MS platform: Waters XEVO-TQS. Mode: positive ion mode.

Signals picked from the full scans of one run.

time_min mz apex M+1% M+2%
2.36 240.138 2.9e7 - -
2.36 240.330 2.8e7 - -
2.40 734.248 3.0e7 - -
2.51 832.946 2.9e7 - -
2.51 326.433 2.9e7 - -
2.55 515.850 2.6e7 - -
2.63 714.790 2.7e7 - -
2.67 752.234 2.9e7 - -
2.74 833.010 2.7e7 - -
2.84 409.461 3.0e7 - -
2.89 535.885 2.7e7 - -
2.93 714.790 2.7e7 - -
2.95 536.013 2.6e7 - -
3.07 327.330 2.8e7 - -
3.08 714.854 2.7e7 - -
3.08 714.982 2.7e7 - -
3.08 240.074 2.6e7 - -
3.12 326.433 3.0e7 - -
3.22 408.629 2.7e7 - -
3.24 833.010 2.8e7 - -
3.26 760.427 3.0e7 - -
3.27 362.666 3.1e7 - -
3.29 734.248 4.1e7 - -
3.29 515.850 2.8e7 - -
3.33 750.634 3.5e7 - -
3.33 487.685 3.4e7 - -
3.35 751.082 4.5e7 - -
3.37 408.757 4.1e7 - -
3.37 112.991 3.9e7 - -
3.37 334.692 3.8e7 - -
3.39 113.119 3.2e7 - -
3.43 112.799 4.2e7 - -
3.43 113.055 3.8e7 - -
3.43 112.735 3.8e7 - -
3.43 112.927 3.7e7 - -
3.43 112.607 3.6e7 - -
3.45 112.543 3.4e7 - -
3.48 612.185 5.5e7 - -
3.48 686.435 3.9e7 - -
3.50 536.205 5.3e7 - -
3.50 535.757 4.9e7 - -
3.50 832.434 4.1e7 - -
3.50 831.666 3.9e7 - -
3.50 327.266 3.9e7 - -
3.50 832.754 3.8e7 - -
3.50 760.235 3.7e7 - -
3.50 832.562 3.6e7 - -
3.50 832.626 3.5e7 - -
3.50 832.946 3.5e7 - -
3.50 833.010 3.3e7 - -
3.52 536.013 5.6e7 - -
3.52 535.949 5.4e7 - -
3.52 535.885 5.0e7 - -
3.52 686.307 4.5e7 - -
3.52 536.333 4.3e7 - -
3.52 536.269 4.2e7 - -
3.52 712.422 3.9e7 - -
3.52 831.602 3.7e7 - -
3.52 832.498 3.7e7 - -
3.54 535.821 5.2e7 - -
3.54 536.077 5.1e7 - -
3.54 535.693 4.8e7 - -
3.54 536.141 4.7e7 - -
3.54 609.369 4.5e7 - -
3.54 132.006 4.3e7 - -
3.54 132.134 4.3e7 - -
3.54 131.878 4.3e7 - -
3.54 131.942 4.2e7 - -
3.54 131.814 4.1e7 - -
3.54 831.730 4.0e7 - -
3.54 832.370 4.0e7 - -
3.54 132.262 4.0e7 - -
3.54 832.114 4.0e7 - -
3.54 760.171 3.9e7 - -
3.54 832.178 3.7e7 - -
3.54 487.685 3.7e7 - -
3.54 832.882 3.5e7 - -
3.56 683.362 4.3e7 - -
3.56 686.371 4.3e7 - -
3.56 305.628 4.2e7 - -
3.56 132.198 4.1e7 - -
3.56 535.565 4.1e7 - -
3.56 132.070 4.0e7 - -
3.56 612.441 3.7e7 - -
3.56 709.221 3.6e7 - -
3.58 805.936 1.1e8 - -
3.58 806.000 1.0e8 - -
3.58 805.872 9.9e7 - -
3.58 806.064 9.5e7 - -
3.58 805.808 9.5e7 - -
3.58 805.616 9.3e7 - -
3.58 806.128 8.8e7 - -
3.58 806.192 8.7e7 - -
3.58 805.744 8.7e7 - -
3.58 805.680 8.6e7 - -
3.58 805.552 8.6e7 - -
3.58 806.256 8.1e7 - -
3.58 805.488 7.6e7 - -
3.58 806.320 7.5e7 - -
3.58 612.121 6.1e7 - -
3.58 612.057 6.0e7 - -
3.58 612.249 5.0e7 - -
3.58 612.313 4.8e7 - -
3.58 612.377 4.2e7 - -
3.58 757.419 4.0e7 - -
3.60 535.629 4.7e7 - -
3.60 535.501 3.5e7 - -
3.66 112.671 3.7e7 - -
3.67 750.826 1.3e8 - -
3.67 750.762 1.3e8 - -
3.67 750.698 1.3e8 - -
3.67 750.954 1.3e8 - -
3.67 750.634 1.3e8 - -
3.67 750.570 1.3e8 - -
3.67 751.018 1.3e8 - -
3.67 751.082 1.3e8 - -
3.67 751.146 1.3e8 - -
3.67 751.210 1.3e8 - -
3.67 751.274 1.3e8 - -
3.67 751.338 1.3e8 - -
3.67 750.890 1.3e8 - -
3.67 750.506 1.3e8 - -
3.67 751.402 1.3e8 - -
3.67 751.466 1.3e8 - -
3.67 751.530 1.3e8 - -
3.67 750.442 1.3e8 - -
3.67 751.850 1.2e8 - -
3.67 751.786 1.1e8 - -
3.67 752.042 1.1e8 - -
3.67 751.722 1.1e8 - -
3.67 751.658 1.1e8 - -
3.67 751.914 1.1e8 - -
3.67 752.106 1.1e8 - -
3.67 751.978 1.1e8 - -
3.67 751.594 1.1e8 - -
3.67 752.170 9.2e7 - -
3.67 750.378 8.9e7 - -
3.67 752.234 8.7e7 - -
3.67 752.298 8.0e7 - -
3.67 752.362 6.3e7 - -
3.67 752.426 6.2e7 - -
3.67 750.314 4.9e7 - -
3.67 112.863 3.9e7 - -
3.67 112.735 3.5e7 - -
3.71 408.885 3.7e7 - -
3.73 736.873 6.5e7 - -
3.73 737.129 5.7e7 - -
3.73 737.065 5.6e7 - -
3.73 736.617 5.3e7 - -
3.73 737.193 5.0e7 - -
3.73 737.257 4.7e7 - -
3.73 736.488 4.5e7 - -
3.73 737.321 4.4e7 - -
3.73 737.449 4.0e7 - -
3.73 832.818 3.3e7 - -
3.75 736.809 6.4e7 - -
3.75 736.937 6.0e7 - -
3.75 737.001 6.0e7 - -
3.75 736.680 5.8e7 - -
3.75 736.745 5.6e7 - -
3.75 736.553 4.7e7 - -
3.75 737.385 4.1e7 - -
3.83 715.046 1.3e8 - -
3.83 714.982 1.3e8 - -
3.83 714.918 1.3e8 - -
3.83 714.854 1.3e8 - -
3.83 714.790 1.3e8 - -
3.83 714.726 1.3e8 - -
3.85 714.662 1.3e8 - -
3.85 715.366 1.3e8 - -
3.85 715.686 1.0e8 - -
3.85 715.942 9.8e7 - -
3.85 715.814 9.7e7 - -
3.85 714.342 9.6e7 - -
3.85 716.070 8.6e7 - -
3.85 716.198 7.8e7 - -
3.85 716.390 4.6e7 - -
3.85 686.435 2.8e7 - -
3.87 714.470 1.3e8 - -
3.87 714.534 1.3e8 - -
3.87 715.238 1.3e8 - -
3.87 714.598 1.3e8 - -
3.87 715.174 1.3e8 - -
3.87 715.110 1.3e8 - -
3.87 715.302 1.3e8 - -
3.87 714.406 1.3e8 - -
3.87 715.430 1.2e8 - -
3.87 715.494 1.1e8 - -
3.87 715.622 9.8e7 - -
3.87 715.558 9.7e7 - -
3.87 715.750 9.5e7 - -
3.87 716.006 9.2e7 - -
3.87 715.878 9.2e7 - -
3.87 716.134 7.8e7 - -
3.87 716.262 6.3e7 - -
3.87 714.278 5.8e7 - -
3.87 716.454 4.0e7 - -
3.88 716.326 5.3e7 - -
3.92 832.562 3.1e7 - -
4.15 738.025 8.3e7 - -
